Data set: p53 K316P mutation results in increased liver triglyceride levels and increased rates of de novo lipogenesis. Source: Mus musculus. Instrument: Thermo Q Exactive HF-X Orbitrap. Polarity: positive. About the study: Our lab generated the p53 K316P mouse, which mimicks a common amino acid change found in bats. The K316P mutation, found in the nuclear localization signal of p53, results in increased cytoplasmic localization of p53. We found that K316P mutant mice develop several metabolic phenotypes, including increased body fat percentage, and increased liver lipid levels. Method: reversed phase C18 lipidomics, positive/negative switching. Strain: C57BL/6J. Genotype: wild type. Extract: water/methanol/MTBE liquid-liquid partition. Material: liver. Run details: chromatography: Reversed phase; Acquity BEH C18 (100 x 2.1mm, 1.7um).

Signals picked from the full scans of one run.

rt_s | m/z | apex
684 | 596.5985 | 9.8e5
684 | 324.3263 | 8.9e5
685 | 707.5021 | 2.8e7
685 | 862.6309 | 2.7e7
685 | 830.6493 | 2.1e7
685 | 548.5047 | 1.8e7
685 | 552.6089 | 1.6e7
685 | 790.6573 | 1.3e7
685 | 385.2742 | 9.7e6
685 | 475.4153 | 6.8e6
685 | 628.6033 | 4.4e6
685 | 264.2688 | 4.1e6
685 | 878.6045 | 3.6e6
685 | 653.5505 | 3.6e6
685 | 419.3526 | 3.6e6
685 | 652.5395 | 3.6e6
685 | 311.2373 | 3.5e6
685 | 795.6093 | 2.2e6
685 | 205.1227 | 2.0e6
685 | 569.4345 | 1.9e6
685 | 733.5597 | 1.3e6
685 | 1203.8624 | 8.3e5
687 | 738.6253 | 1.8e7
687 | 671.5608 | 1.4e7
687 | 756.6304 | 8.3e6
687 | 663.5742 | 6.9e6
687 | 576.5725 | 6.7e6
687 | 788.6712 | 5.0e6
687 | 491.3737 | 2.8e6
687 | 714.6058 | 2.7e6
687 | 769.5961 | 2.4e6
687 | 848.5583 | 2.2e6
687 | 710.5211 | 1.9e6
687 | 339.3457 | 8.0e5
688 | 282.2795 | 2.7e7
688 | 666.6882 | 2.2e7
688 | 823.6442 | 1.6e7
688 | 652.6724 | 1.5e7
688 | 852.6466 | 1.5e7
688 | 629.5126 | 1.3e7
